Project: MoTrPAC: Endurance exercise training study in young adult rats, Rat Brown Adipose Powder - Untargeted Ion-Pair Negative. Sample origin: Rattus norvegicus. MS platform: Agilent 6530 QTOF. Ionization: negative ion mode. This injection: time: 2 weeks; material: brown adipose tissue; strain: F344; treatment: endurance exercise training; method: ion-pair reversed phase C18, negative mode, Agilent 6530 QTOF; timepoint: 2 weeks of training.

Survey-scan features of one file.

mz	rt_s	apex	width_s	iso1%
368.241	1011	2.9e3	8	-
886.575	1011	2.2e3	36	-
369.301	1013	2.4e3	7	-
844.589	1014	2.4e3	6	-
830.521	1015	2.1e3	10	70
577.375	1016	9.3e3	7	42
613.384	1016	5.5e3	9	-
484.277	1016	3.4e3	10	42
662.353	1016	3.1e3	6	32
844.550	1016	2.6e3	6	-
610.408	1016	2.5e3	8	-
832.307	1016	2.5e3	5	-
848.526	1017	5.1e3	31	-
875.544	1017	3.4e3	36	71
793.534	1019	3.1e3	23	-
494.329	1019	2.7e3	51	-
793.584	1019	2.5e3	18	-
613.560	1023	5.7e3	8	45
945.488	1023	4.8e3	5	56
359.295	1023	4.5e3	6	-
463.289	1023	4.4e3	6	28
1029.873	1023	3.9e3	9	76
895.770	1023	3.5e3	5	73
535.223	1023	2.8e3	7	-
1030.470	1023	2.4e3	6	66
447.271	1024	9.5e3	8	29
671.521	1024	8.3e3	6	45
465.175	1024	8.0e3	8	31
453.219	1024	7.0e3	8	22
674.495	1024	5.7e3	6	28
983.816	1024	2.9e3	9	87
532.248	1024	2.7e3	7	-
462.201	1024	2.5e3	8	-
1012.860	1025	3.2e3	13	64
382.131	1026	2.1e3	15	-
572.312	1028	4.7e3	8	33
1187.429	1028	2.5e3	50	-
615.534	1029	6.0e3	4	42
593.551	1029	4.7e3	6	56
619.567	1030	4.2e3	5	-
641.551	1030	3.9e3	5	52
1011.857	1030	3.5e3	14	-
491.191	1030	2.8e3	6	-
833.564	1030	2.4e3	16	-
668.403	1031	3.9e3	6	-
473.286	1031	2.8e3	6	-
476.262	1031	2.7e3	6	-
605.406	1031	2.2e3	6	-
836.549	1032	4.1e3	13	-
383.317	1032	2.3e3	7	-
819.633	1035	2.9e3	6	-
409.312	1036	8.1e3	7	34
945.489	1036	6.8e3	6	-
780.556	1036	3.4e3	15	-
1030.465	1036	2.9e3	6	-
946.535	1037	2.3e3	8	60
1115.446	1037	2.2e3	7	-
463.289	1038	7.9e3	7	32
446.331	1038	3.8e3	5	35
684.397	1039	7.7e3	6	38
606.380	1039	5.8e3	6	40
621.402	1039	4.3e3	8	42
373.311	1039	3.2e3	7	-
877.558	1039	2.3e3	14	-
794.566	1040	2.5e3	11	-
788.547	1040	2.5e3	40	-
803.613	1040	2.5e3	7	-
477.308	1040	2.1e3	9	-
472.347	1041	4.4e3	7	35
946.548	1044	2.3e3	8	-
848.541	1045	3.9e3	5	-
877.578	1046	2.4e3	6	-
